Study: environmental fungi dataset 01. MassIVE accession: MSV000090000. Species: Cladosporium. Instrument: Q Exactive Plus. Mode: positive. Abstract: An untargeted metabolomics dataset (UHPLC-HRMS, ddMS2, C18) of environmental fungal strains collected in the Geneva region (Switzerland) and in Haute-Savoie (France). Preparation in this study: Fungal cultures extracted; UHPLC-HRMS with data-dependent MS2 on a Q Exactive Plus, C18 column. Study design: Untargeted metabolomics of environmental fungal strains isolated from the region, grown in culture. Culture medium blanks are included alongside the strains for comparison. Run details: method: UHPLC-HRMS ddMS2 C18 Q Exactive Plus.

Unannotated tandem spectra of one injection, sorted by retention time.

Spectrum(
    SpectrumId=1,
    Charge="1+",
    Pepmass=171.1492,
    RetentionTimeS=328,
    peak_list=[(55.055, 0.09), (69.070, 0.03), (72.045, 0.57), (83.086, 0.14), (89.072, 0.56), (171.149, 1.00)]
)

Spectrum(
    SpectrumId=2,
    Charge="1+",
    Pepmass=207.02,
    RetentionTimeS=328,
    peak_list=[(55.019, 0.24), (84.946, 0.05), (115.022, 0.05), (115.964, 1.00), (116.972, 0.35), (133.975, 0.51), (143.016, 0.28), (156.991, 0.09), (165.991, 0.11), (184.001, 0.31)]
)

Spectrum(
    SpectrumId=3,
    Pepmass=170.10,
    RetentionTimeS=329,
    peak_list=[(55.935, 0.02), (65.039, 0.01), (67.064, 0.02), (88.969, 0.01), (92.050, 0.14), (93.058, 0.20), (128.951, 0.08), (146.961, 0.07), (153.070, 0.01), (170.097, 1.00)]
)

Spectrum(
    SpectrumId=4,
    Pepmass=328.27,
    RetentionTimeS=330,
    peak_list=[(57.071, 0.03), (75.027, 0.46), (93.037, 1.00), (117.073, 0.64), (304.231, 0.18), (328.268, 0.39)]
)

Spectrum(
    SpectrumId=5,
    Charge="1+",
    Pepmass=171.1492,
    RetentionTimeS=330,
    peak_list=[(55.055, 0.09), (72.045, 0.54), (83.086, 0.14), (89.072, 0.61), (94.061, 0.03), (171.149, 1.00)]
)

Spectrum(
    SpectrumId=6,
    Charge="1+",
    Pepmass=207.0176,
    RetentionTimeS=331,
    peak_list=[(55.019, 0.15), (115.022, 0.04), (115.964, 1.00), (116.972, 0.25), (133.975, 0.41), (143.016, 0.18), (156.991, 0.07), (165.991, 0.08), (184.002, 0.24)]
)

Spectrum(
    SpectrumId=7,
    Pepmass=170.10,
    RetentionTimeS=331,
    peak_list=[(55.935, 0.01), (65.039, 0.01), (67.065, 0.01), (88.969, 0.01), (92.050, 0.14), (93.058, 0.21), (128.951, 0.09), (146.961, 0.06), (153.070, 0.01), (170.097, 1.00)]
)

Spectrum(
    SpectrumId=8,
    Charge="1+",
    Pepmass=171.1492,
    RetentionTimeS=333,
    peak_list=[(55.055, 0.11), (66.916, 0.03), (69.071, 0.03), (72.045, 0.53), (83.086, 0.13), (89.072, 0.55), (94.061, 0.03), (171.149, 1.00)]
)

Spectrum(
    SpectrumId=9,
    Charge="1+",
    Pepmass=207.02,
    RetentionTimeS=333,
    peak_list=[(55.019, 0.17), (115.022, 0.06), (115.964, 1.00), (116.972, 0.28), (133.975, 0.46), (143.016, 0.24), (156.991, 0.05), (165.991, 0.13), (184.002, 0.32)]
)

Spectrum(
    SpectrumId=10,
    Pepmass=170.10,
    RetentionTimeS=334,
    peak_list=[(55.935, 0.01), (65.039, 0.01), (92.050, 0.14), (93.058, 0.21), (128.951, 0.07), (146.961, 0.06), (170.097, 1.00)]
)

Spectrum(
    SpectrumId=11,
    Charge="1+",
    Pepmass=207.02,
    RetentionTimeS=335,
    peak_list=[(55.019, 0.21), (115.964, 1.00), (116.972, 0.27), (133.975, 0.46), (143.016, 0.18), (156.991, 0.07), (165.991, 0.10), (184.001, 0.28)]
)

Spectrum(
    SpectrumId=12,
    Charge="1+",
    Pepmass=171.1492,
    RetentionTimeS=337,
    peak_list=[(55.055, 0.11), (69.071, 0.02), (72.045, 0.59), (83.086, 0.15), (89.072, 0.63), (93.058, 0.04), (171.149, 1.00)]
)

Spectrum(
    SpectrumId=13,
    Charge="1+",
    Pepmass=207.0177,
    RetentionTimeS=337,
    peak_list=[(55.019, 0.20), (115.022, 0.05), (115.964, 1.00), (116.972, 0.27), (133.975, 0.46), (143.016, 0.23), (156.991, 0.06), (165.991, 0.11), (184.002, 0.25)]
)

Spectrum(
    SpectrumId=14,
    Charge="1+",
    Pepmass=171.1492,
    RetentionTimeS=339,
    peak_list=[(55.055, 0.10), (69.071, 0.03), (72.045, 0.59), (83.086, 0.16), (89.072, 0.61), (171.149, 1.00)]
)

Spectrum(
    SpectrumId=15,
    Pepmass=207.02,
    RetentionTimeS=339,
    peak_list=[(55.019, 0.21), (65.932, 0.06), (115.022, 0.05), (115.965, 1.00), (116.972, 0.28), (133.975, 0.47), (143.016, 0.19), (156.991, 0.08), (165.991, 0.07), (184.002, 0.25)]
)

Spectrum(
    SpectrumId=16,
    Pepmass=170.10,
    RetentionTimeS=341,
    peak_list=[(55.935, 0.01), (65.039, 0.02), (92.050, 0.14), (93.058, 0.21), (128.951, 0.07), (146.961, 0.06), (153.070, 0.02), (170.097, 1.00)]
)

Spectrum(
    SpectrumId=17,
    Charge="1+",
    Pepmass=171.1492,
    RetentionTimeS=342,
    peak_list=[(55.055, 0.10), (69.071, 0.03), (72.045, 0.55), (83.086, 0.13), (89.072, 0.57), (93.058, 0.03), (94.061, 0.02), (171.149, 1.00)]
)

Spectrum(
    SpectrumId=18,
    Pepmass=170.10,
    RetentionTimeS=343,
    peak_list=[(55.935, 0.01), (65.039, 0.01), (65.931, 0.04), (92.050, 0.14), (93.058, 0.21), (128.951, 0.06), (146.962, 0.06), (170.097, 1.00)]
)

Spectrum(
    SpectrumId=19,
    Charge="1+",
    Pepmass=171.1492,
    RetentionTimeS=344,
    peak_list=[(55.055, 0.11), (69.071, 0.03), (72.045, 0.62), (83.086, 0.16), (89.072, 0.62), (93.058, 0.03), (171.149, 1.00)]
)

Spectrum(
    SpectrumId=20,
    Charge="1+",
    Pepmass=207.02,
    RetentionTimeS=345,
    peak_list=[(55.019, 0.16), (115.964, 1.00), (116.972, 0.28), (129.980, 0.06), (133.975, 0.45), (143.016, 0.18), (156.991, 0.08), (165.991, 0.10), (184.002, 0.29)]
)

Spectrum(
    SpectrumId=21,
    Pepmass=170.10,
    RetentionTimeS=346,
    peak_list=[(55.935, 0.01), (65.039, 0.01), (65.934, 0.03), (92.050, 0.14), (93.058, 0.20), (128.951, 0.07), (146.962, 0.05), (153.070, 0.01), (170.097, 1.00)]
)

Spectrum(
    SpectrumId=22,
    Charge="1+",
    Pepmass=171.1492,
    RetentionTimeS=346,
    peak_list=[(55.055, 0.09), (72.045, 0.57), (83.086, 0.15), (89.072, 0.55), (94.061, 0.03), (171.149, 1.00)]
)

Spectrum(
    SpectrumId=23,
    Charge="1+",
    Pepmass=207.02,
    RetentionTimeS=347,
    peak_list=[(55.019, 0.15), (84.946, 0.04), (115.964, 1.00), (116.972, 0.30), (133.975, 0.50), (143.016, 0.20), (156.991, 0.08), (165.991, 0.09), (184.001, 0.31)]
)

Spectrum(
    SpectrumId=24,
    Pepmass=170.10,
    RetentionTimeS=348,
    peak_list=[(55.935, 0.01), (65.039, 0.01), (65.931, 0.03), (92.050, 0.14), (93.058, 0.21), (128.951, 0.07), (146.962, 0.04), (170.097, 1.00)]
)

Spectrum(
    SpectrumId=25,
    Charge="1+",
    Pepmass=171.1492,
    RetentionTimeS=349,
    peak_list=[(55.055, 0.09), (72.045, 0.58), (83.086, 0.15), (89.072, 0.60), (93.058, 0.03), (94.061, 0.02), (171.149, 1.00)]
)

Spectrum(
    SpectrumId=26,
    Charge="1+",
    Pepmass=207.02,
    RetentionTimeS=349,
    peak_list=[(55.019, 0.16), (115.964, 1.00), (116.972, 0.30), (129.980, 0.04), (133.975, 0.48), (143.016, 0.19), (156.991, 0.07), (165.991, 0.10), (184.002, 0.27)]
)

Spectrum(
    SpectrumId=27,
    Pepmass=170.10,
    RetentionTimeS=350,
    peak_list=[(55.935, 0.01), (66.939, 0.02), (92.050, 0.13), (93.058, 0.19), (128.951, 0.07), (146.962, 0.05), (170.096, 1.00)]
)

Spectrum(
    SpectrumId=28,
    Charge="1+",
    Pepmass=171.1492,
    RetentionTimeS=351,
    peak_list=[(55.055, 0.09), (69.071, 0.03), (72.045, 0.54), (83.086, 0.16), (89.072, 0.63), (94.061, 0.03), (171.149, 1.00)]
)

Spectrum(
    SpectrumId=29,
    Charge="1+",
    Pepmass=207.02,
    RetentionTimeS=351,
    peak_list=[(55.019, 0.15), (115.964, 1.00), (116.972, 0.28), (133.975, 0.42), (143.016, 0.18), (156.991, 0.08), (165.991, 0.11), (184.002, 0.32)]
)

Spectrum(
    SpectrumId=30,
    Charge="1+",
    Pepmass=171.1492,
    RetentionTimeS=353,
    peak_list=[(55.055, 0.10), (69.071, 0.03), (72.045, 0.56), (83.086, 0.17), (89.072, 0.59), (93.058, 0.02), (171.149, 1.00)]
)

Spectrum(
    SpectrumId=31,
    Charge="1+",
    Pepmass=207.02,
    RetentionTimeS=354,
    peak_list=[(55.019, 0.13), (115.964, 1.00), (116.972, 0.30), (133.975, 0.46), (143.016, 0.18), (156.991, 0.07), (165.991, 0.09), (184.002, 0.25)]
)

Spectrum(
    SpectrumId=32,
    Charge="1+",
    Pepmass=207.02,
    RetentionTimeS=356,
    peak_list=[(55.019, 0.13), (115.964, 1.00), (116.972, 0.24), (133.975, 0.44), (143.016, 0.20), (156.991, 0.05), (165.991, 0.12), (184.002, 0.27)]
)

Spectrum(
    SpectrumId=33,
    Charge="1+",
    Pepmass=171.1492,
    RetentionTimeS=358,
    peak_list=[(55.055, 0.10), (72.045, 0.55), (83.086, 0.16), (89.072, 0.55), (93.058, 0.03), (94.061, 0.03), (171.149, 1.00)]
)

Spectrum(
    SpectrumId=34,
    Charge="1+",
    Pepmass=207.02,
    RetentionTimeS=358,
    peak_list=[(55.019, 0.16), (115.022, 0.06), (115.964, 1.00), (116.972, 0.28), (133.975, 0.46), (143.016, 0.16), (156.991, 0.08), (165.991, 0.10), (184.002, 0.26)]
)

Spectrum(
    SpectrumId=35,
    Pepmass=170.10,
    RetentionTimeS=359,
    peak_list=[(55.935, 0.01), (92.050, 0.13), (93.058, 0.19), (128.951, 0.06), (146.962, 0.05), (153.070, 0.01), (170.096, 1.00)]
)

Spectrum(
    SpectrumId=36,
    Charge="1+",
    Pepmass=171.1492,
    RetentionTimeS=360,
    peak_list=[(55.055, 0.10), (72.045, 0.60), (83.086, 0.14), (89.072, 0.55), (93.058, 0.03), (94.061, 0.03), (171.149, 1.00)]
)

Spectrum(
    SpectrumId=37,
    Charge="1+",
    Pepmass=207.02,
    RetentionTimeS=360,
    peak_list=[(55.019, 0.14), (65.974, 0.06), (115.964, 1.00), (116.972, 0.29), (129.980, 0.04), (133.975, 0.49), (143.016, 0.15), (156.991, 0.07), (165.991, 0.09), (184.002, 0.30)]
)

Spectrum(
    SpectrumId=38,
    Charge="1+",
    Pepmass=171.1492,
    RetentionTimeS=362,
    peak_list=[(55.055, 0.09), (72.045, 0.57), (83.086, 0.14), (89.072, 0.61), (93.058, 0.03), (94.061, 0.03), (171.149, 1.00)]
)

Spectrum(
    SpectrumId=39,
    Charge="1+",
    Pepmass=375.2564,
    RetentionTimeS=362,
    peak_list=[(55.019, 0.57), (57.071, 0.20), (71.086, 0.17), (85.102, 0.10), (115.022, 0.17), (143.016, 1.00), (175.043, 0.41), (193.053, 0.31), (343.230, 0.19), (375.255, 0.09)]
)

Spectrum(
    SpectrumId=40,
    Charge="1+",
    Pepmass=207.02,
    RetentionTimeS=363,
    peak_list=[(55.019, 0.13), (115.964, 1.00), (116.972, 0.28), (133.975, 0.41), (143.016, 0.18), (156.991, 0.07), (165.991, 0.06), (184.002, 0.24)]
)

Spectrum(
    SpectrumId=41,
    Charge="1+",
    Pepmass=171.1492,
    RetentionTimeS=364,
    peak_list=[(55.055, 0.09), (69.071, 0.02), (72.045, 0.51), (83.086, 0.15), (89.072, 0.55), (94.061, 0.02), (171.149, 1.00)]
)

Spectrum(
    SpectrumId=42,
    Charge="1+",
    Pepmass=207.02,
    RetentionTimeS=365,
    peak_list=[(55.019, 0.15), (115.964, 1.00), (116.972, 0.25), (129.980, 0.05), (133.975, 0.44), (143.016, 0.15), (156.991, 0.07), (165.991, 0.12), (184.002, 0.24)]
)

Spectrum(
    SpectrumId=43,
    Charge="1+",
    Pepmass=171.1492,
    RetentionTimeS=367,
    peak_list=[(55.055, 0.10), (69.071, 0.03), (72.045, 0.56), (83.086, 0.14), (89.072, 0.55), (94.061, 0.04), (171.149, 1.00)]
)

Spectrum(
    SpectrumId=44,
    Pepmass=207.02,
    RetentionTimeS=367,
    peak_list=[(55.019, 0.17), (115.965, 1.00), (116.972, 0.27), (129.980, 0.03), (133.975, 0.44), (143.016, 0.19), (156.991, 0.07), (165.991, 0.12), (184.002, 0.27)]
)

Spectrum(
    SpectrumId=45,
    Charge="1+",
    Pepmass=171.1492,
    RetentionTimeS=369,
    peak_list=[(55.055, 0.08), (72.045, 0.56), (83.086, 0.13), (89.072, 0.58), (92.050, 0.03), (93.058, 0.02), (94.061, 0.03), (171.149, 1.00)]
)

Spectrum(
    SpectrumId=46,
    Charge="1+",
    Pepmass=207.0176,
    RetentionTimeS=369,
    peak_list=[(55.019, 0.16), (115.964, 1.00), (116.972, 0.33), (129.980, 0.05), (133.975, 0.52), (143.016, 0.17), (156.991, 0.07), (165.991, 0.14), (184.002, 0.32)]
)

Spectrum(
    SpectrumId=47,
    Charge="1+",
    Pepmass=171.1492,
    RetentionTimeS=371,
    peak_list=[(55.055, 0.10), (72.045, 0.60), (83.086, 0.12), (89.072, 0.61), (93.058, 0.02), (94.061, 0.03), (171.149, 1.00)]
)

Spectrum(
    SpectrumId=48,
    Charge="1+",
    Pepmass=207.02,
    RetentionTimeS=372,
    peak_list=[(55.019, 0.16), (115.964, 1.00), (116.972, 0.28), (133.975, 0.45), (143.016, 0.14), (156.991, 0.06), (165.991, 0.12), (184.002, 0.24)]
)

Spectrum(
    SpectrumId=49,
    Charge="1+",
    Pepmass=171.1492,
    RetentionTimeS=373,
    peak_list=[(55.055, 0.09), (69.071, 0.04), (72.045, 0.54), (83.086, 0.14), (89.072, 0.56), (94.061, 0.03), (171.149, 1.00)]
)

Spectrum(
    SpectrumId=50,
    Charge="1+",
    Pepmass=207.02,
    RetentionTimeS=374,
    peak_list=[(55.019, 0.14), (115.964, 1.00), (116.972, 0.25), (133.975, 0.42), (143.016, 0.15), (156.991, 0.09), (165.991, 0.11), (184.002, 0.28)]
)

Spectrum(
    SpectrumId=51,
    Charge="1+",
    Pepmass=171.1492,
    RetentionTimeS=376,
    peak_list=[(55.055, 0.12), (69.070, 0.03), (72.045, 0.58), (83.086, 0.15), (89.072, 0.61), (171.149, 1.00)]
)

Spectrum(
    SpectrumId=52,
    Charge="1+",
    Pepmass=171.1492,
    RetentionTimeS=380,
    peak_list=[(55.055, 0.10), (72.045, 0.56), (83.086, 0.16), (89.072, 0.57), (93.058, 0.03), (94.061, 0.03), (171.149, 1.00)]
)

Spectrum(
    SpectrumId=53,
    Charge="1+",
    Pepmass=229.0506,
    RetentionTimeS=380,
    peak_list=[(131.150, 0.05), (229.050, 1.00)]
)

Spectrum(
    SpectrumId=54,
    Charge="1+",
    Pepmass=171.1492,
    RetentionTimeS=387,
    peak_list=[(55.055, 0.08), (72.045, 0.55), (83.086, 0.11), (89.072, 0.57), (94.061, 0.04), (171.149, 1.00)]
)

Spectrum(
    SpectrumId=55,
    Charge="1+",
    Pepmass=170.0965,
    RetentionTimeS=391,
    peak_list=[(65.039, 0.01), (92.050, 0.13), (93.058, 0.22), (128.951, 0.04), (146.961, 0.03), (153.070, 0.01), (170.096, 1.00)]
)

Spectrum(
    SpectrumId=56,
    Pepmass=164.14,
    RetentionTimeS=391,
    peak_list=[(72.938, 0.16), (90.948, 0.11), (108.959, 0.01), (113.964, 0.27), (131.974, 0.21), (135.104, 0.09), (149.120, 0.05), (154.990, 0.02), (164.144, 1.00)]
)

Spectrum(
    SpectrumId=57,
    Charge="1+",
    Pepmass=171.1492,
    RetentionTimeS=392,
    peak_list=[(55.055, 0.10), (72.045, 0.57), (83.086, 0.14), (89.072, 0.61), (93.058, 0.03), (94.061, 0.03), (171.149, 1.00)]
)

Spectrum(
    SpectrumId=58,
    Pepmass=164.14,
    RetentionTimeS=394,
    peak_list=[(72.938, 0.14), (90.948, 0.08), (113.964, 0.25), (127.979, 0.01), (131.975, 0.16), (135.104, 0.09), (145.989, 0.01), (149.120, 0.04), (154.990, 0.02), (164.144, 1.00)]
)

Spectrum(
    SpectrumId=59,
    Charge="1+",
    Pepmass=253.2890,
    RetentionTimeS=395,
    peak_list=[(57.071, 1.00), (71.086, 0.85), (85.102, 0.58), (184.889, 0.10)]
)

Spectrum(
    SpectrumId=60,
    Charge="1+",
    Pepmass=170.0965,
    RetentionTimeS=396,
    peak_list=[(65.039, 0.02), (92.050, 0.12), (93.058, 0.21), (128.951, 0.03), (146.961, 0.03), (170.097, 1.00)]
)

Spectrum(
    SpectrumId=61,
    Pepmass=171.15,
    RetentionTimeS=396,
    peak_list=[(55.055, 0.10), (72.045, 0.53), (83.086, 0.15), (89.072, 0.57), (92.050, 0.03), (93.053, 0.03), (93.058, 0.03), (94.061, 0.04), (100.113, 0.03), (171.149, 1.00)]
)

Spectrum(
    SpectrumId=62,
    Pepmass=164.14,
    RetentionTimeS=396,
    peak_list=[(55.935, 0.01), (72.938, 0.12), (90.948, 0.08), (99.948, 0.01), (113.964, 0.24), (131.975, 0.15), (135.104, 0.09), (149.120, 0.05), (154.990, 0.02), (164.144, 1.00)]
)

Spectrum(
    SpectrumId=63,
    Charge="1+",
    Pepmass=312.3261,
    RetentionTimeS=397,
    peak_list=[(57.071, 1.00), (71.086, 0.87), (85.102, 0.75), (88.076, 0.09), (88.885, 0.08), (220.889, 0.06), (312.325, 0.56)]
)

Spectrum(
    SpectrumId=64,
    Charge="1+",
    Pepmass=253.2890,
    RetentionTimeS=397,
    peak_list=[(57.071, 1.00), (64.965, 0.03), (71.086, 0.96), (85.102, 0.67), (151.900, 0.03)]
)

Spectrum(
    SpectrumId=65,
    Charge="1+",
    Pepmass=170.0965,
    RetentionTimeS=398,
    peak_list=[(65.039, 0.01), (92.050, 0.13), (93.058, 0.20), (128.951, 0.03), (146.961, 0.03), (153.070, 0.01), (170.097, 1.00)]
)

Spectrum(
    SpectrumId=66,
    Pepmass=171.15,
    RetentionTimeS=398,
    peak_list=[(55.055, 0.11), (72.045, 0.59), (83.086, 0.15), (89.072, 0.64), (92.050, 0.02), (93.058, 0.05), (94.061, 0.05), (100.113, 0.03), (171.149, 1.00)]
)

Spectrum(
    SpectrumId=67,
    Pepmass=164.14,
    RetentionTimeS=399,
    peak_list=[(72.938, 0.13), (90.948, 0.07), (113.964, 0.25), (131.974, 0.17), (134.097, 0.01), (135.104, 0.08), (149.120, 0.04), (154.990, 0.02), (164.143, 1.00)]
)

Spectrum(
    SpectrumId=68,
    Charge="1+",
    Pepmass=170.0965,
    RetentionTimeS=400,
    peak_list=[(65.039, 0.01), (92.050, 0.13), (93.058, 0.20), (128.951, 0.03), (146.961, 0.03), (153.070, 0.01), (170.097, 1.00)]
)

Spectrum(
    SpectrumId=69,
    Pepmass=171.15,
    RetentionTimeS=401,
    peak_list=[(55.055, 0.08), (72.045, 0.54), (83.086, 0.14), (89.072, 0.62), (93.058, 0.04), (94.061, 0.04), (147.945, 0.03), (171.149, 1.00)]
)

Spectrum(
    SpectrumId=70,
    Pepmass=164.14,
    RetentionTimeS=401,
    peak_list=[(72.938, 0.11), (90.948, 0.06), (99.949, 0.02), (113.964, 0.24), (131.974, 0.16), (135.104, 0.09), (149.120, 0.04), (154.991, 0.01), (164.144, 1.00)]
)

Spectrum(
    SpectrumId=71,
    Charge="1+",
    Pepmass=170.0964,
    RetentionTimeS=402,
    peak_list=[(65.039, 0.01), (92.050, 0.13), (93.058, 0.20), (128.951, 0.03), (146.961, 0.03), (153.070, 0.01), (170.097, 1.00)]
)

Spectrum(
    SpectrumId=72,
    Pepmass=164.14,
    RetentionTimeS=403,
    peak_list=[(72.938, 0.15), (90.948, 0.10), (113.964, 0.28), (131.974, 0.19), (135.104, 0.09), (145.990, 0.01), (149.120, 0.04), (154.990, 0.02), (164.144, 1.00)]
)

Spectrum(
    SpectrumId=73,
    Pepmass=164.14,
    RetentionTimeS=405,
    peak_list=[(72.938, 0.15), (90.948, 0.09), (99.948, 0.02), (113.964, 0.27), (131.974, 0.19), (135.104, 0.09), (145.990, 0.01), (149.120, 0.05), (154.991, 0.02), (164.144, 1.00)]
)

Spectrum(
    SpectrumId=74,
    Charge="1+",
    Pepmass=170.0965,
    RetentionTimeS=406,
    peak_list=[(65.039, 0.01), (92.050, 0.12), (93.058, 0.21), (128.951, 0.03), (146.961, 0.03), (153.070, 0.01), (170.096, 1.00)]
)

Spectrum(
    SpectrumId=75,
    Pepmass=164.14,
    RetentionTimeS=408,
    peak_list=[(72.938, 0.16), (90.948, 0.09), (113.964, 0.31), (131.974, 0.20), (135.104, 0.09), (145.990, 0.02), (149.120, 0.04), (154.990, 0.02), (164.144, 1.00)]
)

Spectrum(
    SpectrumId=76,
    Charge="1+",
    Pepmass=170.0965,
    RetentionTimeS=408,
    peak_list=[(65.039, 0.01), (92.050, 0.14), (93.058, 0.22), (128.951, 0.04), (146.962, 0.03), (153.070, 0.01), (170.096, 1.00)]
)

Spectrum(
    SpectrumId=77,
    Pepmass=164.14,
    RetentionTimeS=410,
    peak_list=[(72.938, 0.19), (90.948, 0.10), (99.948, 0.02), (113.964, 0.36), (127.980, 0.02), (131.974, 0.21), (135.104, 0.09), (149.120, 0.05), (154.990, 0.02), (164.144, 1.00)]
)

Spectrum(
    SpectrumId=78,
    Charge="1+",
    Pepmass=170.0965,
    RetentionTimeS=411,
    peak_list=[(65.039, 0.01), (92.050, 0.13), (93.058, 0.20), (128.951, 0.03), (146.962, 0.03), (153.070, 0.01), (170.097, 1.00)]
)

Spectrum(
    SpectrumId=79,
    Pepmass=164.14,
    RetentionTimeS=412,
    peak_list=[(55.935, 0.02), (72.938, 0.19), (90.948, 0.10), (108.959, 0.02), (113.964, 0.36), (131.974, 0.22), (135.104, 0.10), (149.120, 0.04), (154.990, 0.03), (164.144, 1.00)]
)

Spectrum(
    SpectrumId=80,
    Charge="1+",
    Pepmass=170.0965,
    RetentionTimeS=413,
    peak_list=[(55.935, 0.01), (65.039, 0.01), (92.050, 0.13), (93.058, 0.22), (128.951, 0.04), (146.961, 0.03), (153.070, 0.01), (170.097, 1.00)]
)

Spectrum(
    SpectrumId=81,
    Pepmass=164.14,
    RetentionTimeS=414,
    peak_list=[(72.938, 0.16), (90.948, 0.09), (108.958, 0.01), (113.964, 0.33), (131.974, 0.23), (135.104, 0.10), (145.990, 0.01), (149.120, 0.05), (154.990, 0.02), (164.144, 1.00)]
)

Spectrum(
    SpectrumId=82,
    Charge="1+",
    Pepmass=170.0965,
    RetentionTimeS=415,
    peak_list=[(65.039, 0.01), (92.050, 0.13), (93.058, 0.20), (128.951, 0.03), (146.961, 0.03), (153.070, 0.01), (170.097, 1.00)]
)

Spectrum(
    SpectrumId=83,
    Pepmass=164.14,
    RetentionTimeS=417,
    peak_list=[(72.938, 0.17), (90.948, 0.09), (99.949, 0.02), (108.959, 0.02), (113.964, 0.35), (131.974, 0.22), (135.104, 0.08), (149.120, 0.05), (154.990, 0.02), (164.144, 1.00)]
)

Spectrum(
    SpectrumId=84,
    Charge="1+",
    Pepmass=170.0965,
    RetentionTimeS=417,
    peak_list=[(55.935, 0.01), (65.039, 0.01), (92.050, 0.14), (93.058, 0.21), (128.951, 0.04), (146.961, 0.03), (153.070, 0.02), (170.096, 1.00)]
)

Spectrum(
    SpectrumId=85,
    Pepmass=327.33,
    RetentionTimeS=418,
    peak_list=[(57.071, 1.00), (71.086, 0.83), (77.104, 0.03), (85.102, 0.58), (90.111, 0.03), (90.977, 0.17), (99.117, 0.04), (120.910, 0.03), (145.123, 0.40), (158.964, 0.04)]
)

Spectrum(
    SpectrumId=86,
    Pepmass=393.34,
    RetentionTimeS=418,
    peak_list=[(149.023, 0.06), (150.027, 0.05), (236.144, 0.06), (250.159, 0.14), (251.167, 0.30), (322.253, 1.00), (393.340, 0.47)]
)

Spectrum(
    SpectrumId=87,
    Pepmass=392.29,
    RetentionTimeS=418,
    peak_list=[(57.071, 0.05), (71.086, 0.24), (113.133, 0.03), (143.017, 0.03), (149.023, 1.00), (150.027, 0.55), (167.034, 0.18), (168.038, 0.04), (355.725, 0.03), (375.259, 0.03)]
)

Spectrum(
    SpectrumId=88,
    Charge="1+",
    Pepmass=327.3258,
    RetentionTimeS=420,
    peak_list=[(57.071, 1.00), (71.086, 0.99), (85.102, 0.53), (90.977, 0.09), (98.985, 0.04), (99.117, 0.04), (145.123, 0.52)]
)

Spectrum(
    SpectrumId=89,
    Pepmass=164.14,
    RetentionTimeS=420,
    peak_list=[(72.938, 0.15), (90.948, 0.07), (99.948, 0.01), (108.959, 0.01), (113.964, 0.26), (131.974, 0.17), (135.104, 0.09), (149.120, 0.04), (154.990, 0.02), (164.144, 1.00)]
)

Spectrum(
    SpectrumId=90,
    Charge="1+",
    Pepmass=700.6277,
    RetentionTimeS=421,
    peak_list=[(55.019, 0.75), (73.029, 0.06), (89.006, 0.52), (115.021, 0.29), (143.016, 0.87), (161.027, 0.07), (305.314, 0.05), (408.817, 0.04), (413.310, 0.16), (683.600, 1.00)]
)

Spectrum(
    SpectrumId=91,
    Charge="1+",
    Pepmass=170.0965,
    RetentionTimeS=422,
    peak_list=[(65.039, 0.01), (92.050, 0.13), (93.058, 0.21), (128.951, 0.04), (146.961, 0.03), (153.070, 0.01), (170.097, 1.00)]
)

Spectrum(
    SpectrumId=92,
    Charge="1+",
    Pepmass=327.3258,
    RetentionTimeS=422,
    peak_list=[(57.071, 1.00), (71.086, 0.82), (85.102, 0.50), (90.977, 0.11), (103.076, 0.03), (145.122, 0.63)]
)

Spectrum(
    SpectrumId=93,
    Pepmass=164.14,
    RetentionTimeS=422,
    peak_list=[(55.935, 0.01), (72.938, 0.13), (90.948, 0.07), (113.964, 0.27), (131.974, 0.16), (135.104, 0.09), (149.120, 0.04), (154.990, 0.02), (164.144, 1.00)]
)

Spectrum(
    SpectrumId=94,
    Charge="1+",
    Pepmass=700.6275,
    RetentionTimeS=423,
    peak_list=[(55.019, 0.67), (71.086, 0.05), (89.006, 0.42), (105.001, 0.05), (115.022, 0.26), (143.016, 0.66), (161.027, 0.04), (413.309, 0.16), (683.600, 1.00), (700.621, 0.05)]
)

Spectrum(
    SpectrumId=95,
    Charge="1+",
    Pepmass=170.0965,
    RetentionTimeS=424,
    peak_list=[(65.039, 0.01), (92.050, 0.13), (93.058, 0.20), (128.951, 0.03), (146.961, 0.03), (153.070, 0.01), (170.097, 1.00)]
)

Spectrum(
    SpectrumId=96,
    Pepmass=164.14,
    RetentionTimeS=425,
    peak_list=[(72.938, 0.12), (90.948, 0.06), (108.959, 0.01), (113.964, 0.23), (127.980, 0.01), (131.974, 0.15), (135.104, 0.09), (149.120, 0.04), (154.990, 0.01), (164.144, 1.00)]
)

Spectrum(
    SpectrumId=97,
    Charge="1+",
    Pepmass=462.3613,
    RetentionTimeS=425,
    peak_list=[(55.019, 0.83), (89.006, 0.14), (115.022, 0.16), (119.017, 0.04), (143.016, 1.00), (175.043, 0.21), (193.054, 0.13), (413.307, 0.24), (445.335, 0.79)]
)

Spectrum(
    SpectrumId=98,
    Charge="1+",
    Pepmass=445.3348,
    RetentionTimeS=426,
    peak_list=[(55.019, 0.76), (89.006, 0.14), (115.022, 0.20), (119.016, 0.04), (143.016, 1.00), (175.042, 0.37), (193.053, 0.19), (413.308, 0.29), (445.335, 0.19)]
)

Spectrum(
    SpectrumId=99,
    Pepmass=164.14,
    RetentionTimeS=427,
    peak_list=[(72.938, 0.10), (90.948, 0.06), (113.964, 0.21), (131.974, 0.14), (135.104, 0.08), (149.120, 0.05), (154.991, 0.01), (164.144, 1.00)]
)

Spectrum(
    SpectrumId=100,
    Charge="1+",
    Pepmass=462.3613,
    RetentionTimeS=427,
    peak_list=[(55.019, 0.80), (89.006, 0.11), (115.022, 0.21), (143.016, 1.00), (175.042, 0.20), (193.053, 0.15), (413.309, 0.23), (445.335, 0.92)]
)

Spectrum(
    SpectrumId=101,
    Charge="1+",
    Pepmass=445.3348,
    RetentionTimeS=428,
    peak_list=[(55.019, 0.73), (89.006, 0.14), (115.022, 0.17), (143.016, 1.00), (175.042, 0.32), (193.053, 0.20), (413.309, 0.29), (445.335, 0.17)]
)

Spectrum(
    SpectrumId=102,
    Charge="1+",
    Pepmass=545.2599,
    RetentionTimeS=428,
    peak_list=[(160.936, 0.23), (164.967, 0.04), (178.946, 0.25), (192.962, 1.00), (206.976, 0.04), (246.973, 0.15), (264.983, 0.50), (343.233, 0.06), (413.216, 0.13), (545.261, 0.99)]
)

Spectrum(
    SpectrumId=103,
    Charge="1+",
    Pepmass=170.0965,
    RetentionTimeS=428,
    peak_list=[(65.039, 0.01), (92.050, 0.13), (93.058, 0.21), (128.951, 0.03), (146.961, 0.02), (152.062, 0.01), (153.070, 0.01), (170.097, 1.00)]
)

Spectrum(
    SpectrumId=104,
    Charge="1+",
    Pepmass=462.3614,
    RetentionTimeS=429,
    peak_list=[(55.019, 0.73), (89.006, 0.13), (115.022, 0.21), (143.016, 1.00), (175.043, 0.24), (193.053, 0.13), (413.309, 0.25), (445.335, 0.91)]
)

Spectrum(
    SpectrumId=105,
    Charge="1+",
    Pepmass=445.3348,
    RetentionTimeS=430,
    peak_list=[(55.019, 0.72), (89.006, 0.13), (115.022, 0.19), (143.016, 1.00), (175.043, 0.32), (193.053, 0.20), (413.309, 0.26), (445.335, 0.16)]
)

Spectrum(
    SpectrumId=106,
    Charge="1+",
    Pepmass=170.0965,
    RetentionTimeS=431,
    peak_list=[(65.039, 0.01), (92.050, 0.14), (93.058, 0.22), (128.951, 0.02), (146.961, 0.02), (152.062, 0.01), (153.070, 0.01), (170.097, 1.00)]
)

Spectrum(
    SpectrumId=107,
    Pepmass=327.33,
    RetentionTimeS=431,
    peak_list=[(57.071, 0.79), (71.086, 0.52), (85.102, 0.35), (90.977, 0.25), (99.117, 0.04), (122.937, 0.04), (145.122, 1.00), (215.953, 0.04), (222.259, 0.03)]
)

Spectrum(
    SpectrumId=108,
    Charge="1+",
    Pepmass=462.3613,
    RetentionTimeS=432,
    peak_list=[(55.019, 0.80), (89.006, 0.15), (115.021, 0.21), (143.016, 1.00), (175.042, 0.19), (193.053, 0.13), (413.309, 0.22), (445.335, 0.86)]
)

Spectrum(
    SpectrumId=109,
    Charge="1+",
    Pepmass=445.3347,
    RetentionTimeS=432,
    peak_list=[(55.019, 0.73), (89.006, 0.15), (115.022, 0.21), (143.016, 1.00), (175.042, 0.35), (193.053, 0.21), (413.309, 0.31), (445.335, 0.17)]
)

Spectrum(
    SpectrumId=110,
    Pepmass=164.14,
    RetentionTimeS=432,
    peak_list=[(72.938, 0.08), (90.948, 0.04), (108.959, 0.01), (113.964, 0.15), (131.974, 0.13), (135.104, 0.09), (149.120, 0.05), (164.143, 1.00)]
)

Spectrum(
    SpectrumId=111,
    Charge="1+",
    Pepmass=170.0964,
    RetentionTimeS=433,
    peak_list=[(65.039, 0.01), (92.050, 0.13), (93.058, 0.19), (128.951, 0.02), (146.962, 0.02), (152.062, 0.01), (153.070, 0.01), (170.097, 1.00)]
)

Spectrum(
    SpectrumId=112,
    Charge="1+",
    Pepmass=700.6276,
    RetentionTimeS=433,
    peak_list=[(55.019, 0.70), (68.999, 0.03), (73.029, 0.12), (89.006, 0.43), (115.022, 0.21), (143.016, 0.53), (413.308, 0.11), (493.476, 0.03), (683.600, 1.00)]
)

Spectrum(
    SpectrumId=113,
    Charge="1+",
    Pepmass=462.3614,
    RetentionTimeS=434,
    peak_list=[(55.019, 0.88), (89.006, 0.14), (115.022, 0.24), (143.016, 1.00), (175.043, 0.25), (193.053, 0.11), (413.309, 0.20), (445.335, 0.78)]
)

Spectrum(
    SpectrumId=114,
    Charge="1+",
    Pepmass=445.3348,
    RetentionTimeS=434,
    peak_list=[(55.019, 0.84), (57.071, 0.03), (89.006, 0.14), (115.022, 0.21), (119.016, 0.03), (143.016, 1.00), (175.042, 0.37), (193.053, 0.23), (413.309, 0.30), (445.335, 0.18)]
)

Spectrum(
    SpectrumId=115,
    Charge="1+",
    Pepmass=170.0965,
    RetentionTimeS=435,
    peak_list=[(65.039, 0.01), (92.050, 0.12), (93.058, 0.19), (128.951, 0.02), (146.962, 0.01), (152.062, 0.01), (153.070, 0.01), (170.097, 1.00)]
)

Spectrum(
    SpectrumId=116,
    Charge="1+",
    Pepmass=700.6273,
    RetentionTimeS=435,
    peak_list=[(55.019, 0.78), (73.029, 0.10), (89.006, 0.38), (105.001, 0.04), (115.021, 0.20), (143.016, 0.73), (413.307, 0.13), (428.922, 0.03), (445.495, 0.03), (683.600, 1.00)]
)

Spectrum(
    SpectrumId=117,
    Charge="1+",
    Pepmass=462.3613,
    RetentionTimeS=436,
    peak_list=[(55.019, 0.76), (89.006, 0.13), (115.022, 0.19), (143.016, 1.00), (175.043, 0.19), (193.053, 0.15), (413.308, 0.22), (445.335, 0.90)]
)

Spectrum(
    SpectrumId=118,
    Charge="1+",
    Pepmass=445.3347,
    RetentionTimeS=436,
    peak_list=[(55.019, 0.70), (89.006, 0.15), (115.021, 0.18), (143.016, 1.00), (175.042, 0.34), (193.053, 0.18), (413.309, 0.29), (445.336, 0.17)]
)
